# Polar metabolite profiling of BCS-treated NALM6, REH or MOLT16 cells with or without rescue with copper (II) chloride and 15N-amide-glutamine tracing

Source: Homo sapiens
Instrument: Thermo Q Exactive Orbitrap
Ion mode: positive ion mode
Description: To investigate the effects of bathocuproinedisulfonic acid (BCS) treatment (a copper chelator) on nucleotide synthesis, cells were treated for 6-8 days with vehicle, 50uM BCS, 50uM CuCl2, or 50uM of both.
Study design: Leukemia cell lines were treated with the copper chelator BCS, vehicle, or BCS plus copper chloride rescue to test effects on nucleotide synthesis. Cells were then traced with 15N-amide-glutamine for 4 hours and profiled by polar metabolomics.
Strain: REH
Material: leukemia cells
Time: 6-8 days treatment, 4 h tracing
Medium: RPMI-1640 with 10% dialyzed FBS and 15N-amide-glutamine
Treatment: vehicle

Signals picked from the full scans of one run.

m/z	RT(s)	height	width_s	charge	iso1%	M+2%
131.086	1156	4.8e5	617	-	-	-
159.113	1156	2.3e5	51	-	-	-
250.949	1156	1.8e5	13	-	-	-
128.927	1159	1.2e5	10	-	-	-
234.077	1160	2.5e5	20	-	-	-
113.071	1160	1.5e5	6	-	-	-
358.879	1160	1.5e5	15	-	-	-
213.160	1160	1.4e5	42	-	-	-
162.954	1160	1.3e5	13	-	-	-
175.090	1160	9.4e4	9	-	-	-
128.916	1162	6.2e5	7	-	-	-
113.108	1162	4.1e5	531	-	-	-
484.895	1162	2.7e5	23	-	-	-
159.169	1162	1.7e5	35	-	-	-
352.899	1162	9.7e4	16	-	-	-
226.937	1163	2.0e5	29	-	-	-
162.076	1163	1.2e5	40	-	-	-
237.163	1163	1.0e5	42	-	-	-
140.972	1165	4.2e5	29	-	-	-
172.153	1165	3.0e5	48	-	-	-
286.927	1165	2.1e5	26	-	-	-
141.139	1165	1.9e5	51	-	-	-
312.906	1165	1.3e5	13	-	-	-
484.843	1165	1.3e5	7	-	-	-
138.091	1165	9.0e4	37	-	-	-
171.113	1166	2.5e5	53	-	-	-
420.331	1166	2.1e5	45	-	-	-
179.064	1166	1.8e5	51	-	-	-
170.097	1166	1.7e5	46	-	-	-
72.081	1166	1.6e5	35	-	-	-
130.050	1166	1.4e5	48	-	-	-
144.982	1166	1.3e5	36	-	-	-
212.165	1166	1.2e5	45	-	-	-
824.762	1166	1.1e5	7	-	-	-
141.066	1166	8.4e4	36	-	-	-
938.278	1166	8.3e4	7	-	-	-
102.091	1166	8.1e4	37	-	-	-
870.697	1166	8.0e4	13	-	-	-
120.972	1166	8.0e4	13	-	-	-
205.086	1166	7.5e4	36	-	-	-
180.964	1167	4.1e5	28	-	-	-
206.943	1167	1.1e5	19	-	-	-
200.184	1167	9.9e4	36	-	-	-
168.952	1167	7.7e4	7	-	-	-
399.249	1169	1.9e5	48	-	-	-
296.130	1169	1.6e5	42	-	-	-
150.027	1169	9.0e4	36	-	-	-
746.796	1169	7.7e4	10	-	-	-
89.107	1170	9.9e4	33	-	-	-
173.201	1170	9.8e4	37	-	-	-
279.158	1172	2.2e5	55	-	-	-
100.112	1172	1.9e5	46	-	-	-
195.123	1172	1.3e5	48	-	-	-
777.793	1172	9.6e4	6	-	-	-
757.783	1172	7.7e4	6	-	-	-
199.145	1173	1.0e5	36	-	-	-
74.060	1173	9.5e4	40	-	-	-
136.084	1173	7.9e4	40	-	-	-
172.133	1175	2.0e5	48	-	-	-
586.820	1175	1.5e5	12	-	-	-
922.748	1175	1.4e5	9	-	-	-
674.743	1175	1.4e5	10	-	-	-
546.805	1175	1.3e5	10	-	-	-
329.004	1175	1.1e5	35	-	-	-
838.760	1175	1.1e5	7	-	-	-
662.814	1175	8.6e4	6	-	-	-
816.783	1175	8.2e4	7	-	-	-
651.823	1175	8.2e4	6	-	-	-
819.786	1175	7.7e4	6	-	-	-
136.112	1175	7.6e4	36	-	-	-
396.847	1176	8.9e5	12	1	4	7
462.820	1176	6.8e5	11	-	-	-
502.813	1176	3.6e5	12	-	-	-
568.783	1176	3.5e5	10	-	-	-
418.855	1176	2.8e5	12	-	-	-
440.837	1176	2.6e5	11	-	-	-
670.802	1176	2.2e5	11	-	-	-
524.821	1176	2.0e5	9	-	-	-
630.782	1176	1.9e5	9	-	-	-
608.803	1176	1.7e5	10	-	-	-
564.837	1176	1.7e5	11	-	-	-
480.856	1176	1.6e5	14	-	-	-
542.859	1176	1.6e5	14	-	-	-
692.781	1176	1.5e5	9	-	-	-
648.819	1176	1.5e5	15	-	-	-
732.801	1176	1.5e5	10	-	-	-
396.873	1176	1.5e5	12	-	-	-
608.777	1176	1.4e5	10	-	-	-
714.763	1176	1.4e5	10	-	-	-
754.778	1176	1.2e5	7	-	-	-
327.007	1176	1.1e5	37	-	-	-
900.764	1176	1.0e5	10	-	-	-
798.745	1176	1.0e5	9	-	-	-
198.186	1176	8.4e4	36	-	-	-
984.747	1176	8.3e4	7	-	-	-
736.747	1176	8.3e4	10	-	-	-
170.118	1176	7.8e4	37	-	-	-
780.708	1176	7.7e4	7	-	-	-
157.134	1176	7.6e4	33	-	-	-
334.873	1178	4.0e5	15	-	-	-
502.839	1178	1.9e5	12	-	-	-
652.766	1178	1.4e5	9	-	-	-
184.181	1178	1.2e5	36	-	-	-
433.330	1178	1.1e5	42	-	-	-
330.876	1178	9.7e4	11	-	-	-
584.757	1179	2.7e5	9	-	-	-
312.891	1179	2.3e5	15	-	-	-
224.912	1179	2.1e5	14	-	-	-
686.772	1179	1.7e5	9	-	-	-
268.901	1179	1.6e5	15	-	-	-
602.795	1179	1.3e5	8	-	-	-
624.773	1179	1.2e5	9	-	-	-
646.757	1179	1.2e5	9	-	-	-
668.740	1179	1.0e5	8	-	-	-
540.796	1179	9.9e4	9	-	-	-
708.755	1179	9.7e4	8	-	-	-
690.717	1179	8.9e4	8	-	-	-
624.747	1179	8.8e4	9	-	-	-
770.753	1179	7.9e4	8	-	-	-
752.716	1179	7.6e4	8	-	-	-
372.828	1181	7.7e5	12	-	-	-
412.821	1181	5.6e5	11	-	-	-
478.794	1181	4.4e5	11	-	-	-
518.787	1181	1.9e5	11	-	-	-
228.909	1181	1.6e5	15	-	-	-
434.829	1181	1.5e5	12	-	-	-
186.918	1181	1.4e5	17	-	-	-
496.831	1181	1.2e5	12	-	-	-
562.776	1181	1.1e5	8	-	-	-
580.812	1181	1.1e5	9	-	-	-
664.793	1181	1.1e5	11	-	-	-
618.765	1181	1.1e5	9	-	-	-
748.770	1181	9.8e4	9	-	-	-
706.691	1181	9.4e4	6	-	-	-
414.819	1181	9.0e4	8	-	-	-
724.729	1181	8.7e4	8	-	-	-
786.728	1181	8.3e4	6	-	-	-
730.740	1181	7.7e4	8	-	-	-
494.768	1182	3.4e5	12	-	-	-
472.786	1182	1.8e5	11	-	-	-
456.812	1182	1.7e5	9	-	-	-
600.732	1182	1.6e5	9	-	-	-
534.762	1182	1.6e5	9	-	-	-
144.922	1182	1.4e5	20	-	-	-
702.747	1182	1.4e5	9	-	-	-
518.813	1182	1.3e5	11	-	-	-
558.829	1182	1.2e5	11	-	-	-
680.763	1182	1.2e5	11	-	-	-
596.787	1182	1.2e5	14	-	-	-
374.826	1182	1.1e5	12	-	-	-
556.766	1182	9.6e4	11	-	-	-
640.747	1182	9.0e4	9	-	-	-
496.766	1182	9.0e4	9	-	-	-
117.102	1182	8.9e4	36	-	-	-
662.731	1182	8.1e4	9	-	-	-
802.704	1182	7.8e4	6	-	-	-
428.795	1184	3.7e5	14	-	-	-
350.847	1184	3.1e5	14	-	-	-
328.865	1184	1.7e5	17	-	-	-
574.804	1184	1.3e5	14	-	-	-
616.702	1184	1.3e5	11	-	-	-
550.737	1184	1.3e5	9	-	-	-
534.787	1184	1.2e5	9	-	-	-
412.847	1184	1.1e5	14	-	-	-
718.722	1184	1.0e5	11	-	-	-
594.724	1184	9.0e4	6	-	-	-
656.722	1184	8.9e4	11	-	-	-
430.793	1184	8.4e4	11	-	-	-
678.702	1184	8.2e4	20	-	-	-
632.678	1184	7.9e4	20	-	-	-
510.742	1185	3.1e5	14	-	-	-
366.820	1185	2.8e5	21	-	-	-
80.954	1185	2.3e5	23	-	-	-
123.040	1185	2.0e5	43	-	-	-
450.803	1185	1.6e5	15	-	-	-
512.805	1185	1.5e5	14	-	-	-
696.738	1185	1.2e5	14	-	-	-
550.762	1185	1.2e5	18	-	-	-
156.946	1185	1.0e5	23	-	-	-
144.932	1185	9.4e4	15	-	-	-
902.659	1185	8.2e4	9	-	-	-
196.938	1185	7.9e4	24	-	-	-
388.803	1187	5.9e5	15	-	-	-
444.769	1187	3.2e5	18	-	-	-
324.829	1187	2.5e5	20	-	-	-
488.760	1187	1.6e5	15	-	-	-
612.757	1187	1.5e5	15	-	-	-
244.883	1187	1.5e5	17	-	-	-
428.820	1187	1.3e5	20	-	-	-
712.713	1187	1.2e5	17	-	-	-
672.697	1187	8.4e4	9	-	-	-
572.741	1187	8.4e4	14	-	-	-
526.717	1188	2.5e5	18	-	-	-
202.892	1188	2.3e5	21	-	-	-
228.195	1188	2.2e5	51	-	-	-
466.777	1188	1.7e5	18	-	-	-
239.149	1188	1.4e5	45	-	-	-
634.740	1188	1.0e5	12	-	-	-
446.768	1188	1.0e5	17	-	-	-
734.696	1188	1.0e5	12	-	-	-
